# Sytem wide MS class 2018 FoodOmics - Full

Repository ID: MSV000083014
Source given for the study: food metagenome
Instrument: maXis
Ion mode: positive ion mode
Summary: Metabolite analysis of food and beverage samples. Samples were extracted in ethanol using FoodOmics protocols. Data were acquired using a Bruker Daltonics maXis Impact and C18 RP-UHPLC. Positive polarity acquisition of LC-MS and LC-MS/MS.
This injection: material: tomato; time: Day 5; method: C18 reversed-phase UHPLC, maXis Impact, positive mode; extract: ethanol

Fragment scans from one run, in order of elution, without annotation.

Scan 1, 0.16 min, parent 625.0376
mass  Abundance
477.991  5
540.006  11
558.016  4
622.029  100
623.032  18

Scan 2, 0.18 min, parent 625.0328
mass  Abundance
477.989  5
540.006  12
558.016  4
622.029  100
623.032  18

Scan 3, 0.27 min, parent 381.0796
mass  Abundance
161.029  4
200.046  18
201.010  3
203.053  100
204.056  5
381.080  15

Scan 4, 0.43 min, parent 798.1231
mass  Abundance
160.076  100
161.080  13
177.102  15
622.030  19

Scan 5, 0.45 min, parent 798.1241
mass  Abundance
160.076  100
161.080  13
177.102  20
178.106  3
622.028  18

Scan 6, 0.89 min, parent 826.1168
mass  Abundance
188.071  24
189.074  4
205.097  11
622.028  100
623.031  16

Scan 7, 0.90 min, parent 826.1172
mass  Abundance
188.071  28
189.075  4
205.098  11
622.029  100
623.032  16

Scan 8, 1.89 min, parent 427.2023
mass  Abundance
117.035  6
145.028  17
145.103  7
149.062  4
165.093  7
175.072  5
175.110  6
177.054  100
178.060  8
187.114  12
201.128  7
203.107  11
211.113  6
217.124  7
229.125  9
247.134  12
248.129  9
265.142  20
266.151  5
343.165  10

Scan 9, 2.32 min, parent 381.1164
mass  Abundance
153.055  12
216.089  15
240.085  5
259.112  5
381.116  100

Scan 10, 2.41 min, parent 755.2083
mass  Abundance
271.051  5
397.083  100
398.081  23
399.093  24
400.097  4
415.089  18
755.205  5

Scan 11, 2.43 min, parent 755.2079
mass  Abundance
253.036  5
381.118  7
397.081  100
398.085  24
399.091  16
401.082  5
403.097  6
415.092  17

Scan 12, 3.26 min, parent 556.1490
mass  Abundance
153.019  27
273.075  7
274.078  3
553.247  100
554.251  30

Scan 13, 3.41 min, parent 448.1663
mass  Abundance
125.007  7
135.032  11
135.083  4
139.016  8
145.030  4
151.022  17
151.059  9
152.026  5
152.056  100
153.053  5
155.072  5
163.039  15
164.106  27
165.089  6
177.054  12
178.060  4
179.054  16
181.068  78
182.072  11
183.071  4
197.024  7
197.082  8
200.073  5
222.095  6
286.111  4

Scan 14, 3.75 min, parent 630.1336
mass  Abundance
127.037  13
145.051  16
201.008  13
219.017  9
273.221  15
303.046  35
324.027  21
325.035  27
331.098  100
332.106  10
377.025  9
395.027  17
396.698  11
419.032  11
430.331  36
431.336  9
457.709  14
503.043  9
535.760  15
536.263  47
536.765  67
537.262  18
545.761  10
592.388  30
593.384  11
610.394  30
617.287  10
617.790  32
618.295  20
626.802  9

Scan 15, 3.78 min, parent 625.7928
mass  Abundance
393.967  3
455.986  3
477.991  5
478.988  3
535.759  3
536.260  3
540.006  10
541.008  9
558.013  4
559.019  4
622.028  62
623.032  100
624.034  19

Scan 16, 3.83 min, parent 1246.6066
mass  Abundance
145.050  4
273.221  7
295.100  3
430.337  5
592.393  5
610.397  12
611.393  4
772.451  16
773.448  7
774.461  3
1048.533  9
1049.525  7
1050.518  4
1066.524  7
1067.548  3
1210.574  17
1211.606  8
1212.582  6
1228.599  100
1229.601  46
1230.600  21
1231.607  11
1246.605  3

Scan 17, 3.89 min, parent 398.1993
mass  Abundance
95.061  19
112.087  26
136.077  6
220.181  13
238.192  100
239.197  8

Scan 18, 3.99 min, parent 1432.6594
mass  Abundance
127.037  2
133.048  2
145.053  3
163.059  3
325.111  2
430.330  2
472.348  2
490.353  2
592.385  2
652.404  2
1030.536  2
1031.532  3
1048.541  2
1049.537  2
1090.555  3
1091.550  2
1108.545  4
1210.581  4
1211.586  4
1212.590  2
1268.585  5
1269.582  3
1270.608  28
1271.606  14
1272.625  5
1273.639  3
1288.620  4
1289.629  3
1290.623  2
1300.632  4
1301.620  3
1302.617  3
1372.634  10
1373.659  5
1374.630  3
1432.657  100

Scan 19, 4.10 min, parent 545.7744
mass  Abundance
145.049  4
161.133  8
255.212  7
430.333  9
431.335  5
448.342  4
449.346  4
457.207  49
457.708  24
458.209  7
512.243  3
527.765  5
528.264  4
535.762  100
536.264  46
536.765  20
537.268  7

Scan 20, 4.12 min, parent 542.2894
mass  Abundance
85.031  3
97.029  4
115.040  4
127.040  7
145.049  12
156.104  3
161.133  11
163.060  4
255.211  16
256.214  4
273.219  6
414.336  3
430.332  19
431.337  6
435.277  4
448.340  11
449.343  5
457.206  55
457.707  17
458.216  4
526.755  3
527.764  3
535.761  100
536.263  31
536.761  9
537.267  3

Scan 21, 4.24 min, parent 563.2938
mass  Abundance
85.028  5
97.029  4
107.083  5
121.067  7
127.041  6
145.052  7
161.131  8
255.212  11
273.077  10
273.223  6
412.326  8
430.337  6
435.277  6
456.196  10
457.206  57
457.708  20
472.345  5
479.135  6
490.356  11
491.358  5
512.240  10
512.749  6
518.252  4
518.748  4
526.755  55
527.258  33
527.755  9
535.761  100
536.264  50
536.771  6
545.346  5
556.770  16
557.264  4

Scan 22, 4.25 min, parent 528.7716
mass  Abundance
85.030  5
91.041  3
97.028  5
115.038  4
127.039  5
145.050  9
161.133  7
162.138  4
163.041  4
255.210  10
273.221  3
322.238  7
340.249  5
341.251  4
416.354  22
457.210  14
457.715  9
458.214  3
519.767  11
520.263  6
520.762  7
526.752  5
527.269  3
528.771  100

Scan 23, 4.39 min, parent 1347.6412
mass  Abundance
133.050  3
145.052  5
163.061  8
273.221  38
274.226  3
295.102  12
325.115  6
381.316  4
399.326  16
400.334  6
413.306  36
414.309  15
415.321  100
416.325  29
417.337  85
418.339  19
419.343  4
435.271  4
549.375  7
561.380  3
575.356  8
577.373  11
578.381  5
579.390  24
580.396  8
597.402  5
711.431  10
712.437  6

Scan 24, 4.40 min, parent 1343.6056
mass  Abundance
163.060  4
295.103  6
325.114  3
413.305  5
415.321  100
416.325  26
417.334  11
577.375  11
578.379  4

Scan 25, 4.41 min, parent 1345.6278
mass  Abundance
163.061  5
295.104  6
325.115  3
401.341  3
415.322  100
416.325  28
417.332  8
577.375  12
578.378  5

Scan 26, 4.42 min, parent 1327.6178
mass  Abundance
115.040  4
127.040  4
133.051  6
145.049  14
163.061  17
181.122  7
215.180  4
241.072  4
259.080  9
273.221  6
295.103  24
325.113  12
397.309  11
399.326  14
400.329  3
415.321  100
416.323  27
417.336  92
418.341  23
577.374  18
578.377  7
579.389  32
580.390  9
709.417  5
711.429  4

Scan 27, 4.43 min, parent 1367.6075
mass  Abundance
145.049  6
163.060  14
273.228  8
295.104  22
296.105  5
325.115  14
399.324  5
401.341  8
415.319  35
416.324  25
417.336  81
418.339  20
419.346  6
435.267  8
457.163  5
577.377  21
578.374  19
579.389  33
580.395  9
581.397  6
1034.510  8
1035.508  5
1329.625  6
1330.632  6
1367.607  100

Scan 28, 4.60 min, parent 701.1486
mass  Abundance
117.034  4
135.043  8
145.025  6
153.018  4
163.038  100
164.044  20
164.108  5
179.032  5
179.054  4
181.069  15
185.023  18
197.045  5
237.002  5
255.018  4
273.077  6
289.139  5
319.084  6
341.063  12
342.066  4
359.077  13
377.086  42
396.185  7
521.105  44
522.110  16
539.117  81
540.118  29
541.124  5
701.145  89

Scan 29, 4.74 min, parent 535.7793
mass  Abundance
145.050  5
161.131  6
179.107  3
430.369  12
431.371  5
457.210  8
457.714  6
526.773  12
527.275  6
527.773  5
535.779  100

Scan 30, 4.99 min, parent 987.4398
mass  Abundance
145.051  4
987.445  100

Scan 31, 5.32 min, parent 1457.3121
mass  Abundance
86.097  13
116.070  20
136.075  7
187.145  10
199.178  3
215.140  4
229.155  20
230.155  5
244.088  5
254.151  3
272.163  11
341.221  4
345.149  3
385.242  3
1343.251  3
1343.575  4
1380.927  4
1381.241  3
1381.586  5
1409.614  3
1412.621  4
1414.283  3
1418.283  5
1418.620  10
1418.981  11
1419.290  13
1419.622  9
1420.283  4
1450.639  3
1450.977  5
1451.303  5
1451.641  7
1451.974  7
1452.317  5
1452.955  3
1457.309  100

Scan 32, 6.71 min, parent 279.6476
mass  Abundance
86.099  9
98.987  9
104.110  26
110.974  12
112.988  17
118.922  24
125.000  74
128.986  11
131.004  11
135.924  7
136.931  24
139.032  10
146.998  9
147.042  13
149.009  10
152.039  8
154.942  27
162.947  28
163.022  8
166.063  11
172.951  14
180.958  18
181.027  15
184.075  100
190.959  7
198.967  25
216.980  14
228.978  8
240.101  26
257.106  11

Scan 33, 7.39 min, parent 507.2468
mass  Abundance
124.937  12
170.980  50
227.004  9
325.212  5
461.204  13
462.209  6
507.246  100

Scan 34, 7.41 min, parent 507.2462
mass  Abundance
124.938  12
170.980  54
227.007  10
245.019  5
326.217  5
461.208  19
507.245  100

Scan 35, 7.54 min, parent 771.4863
mass  Abundance
184.075  5
195.001  4
771.484  100

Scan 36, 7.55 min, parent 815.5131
mass  Abundance
673.617  13
815.512  100

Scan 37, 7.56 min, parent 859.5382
mass  Abundance
859.542  100

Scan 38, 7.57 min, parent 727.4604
mass  Abundance
641.374  2
727.462  100

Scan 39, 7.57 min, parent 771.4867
mass  Abundance
184.072  3
771.488  100

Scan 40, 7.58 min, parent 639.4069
mass  Abundance
184.073  10
507.247  2
639.408  100
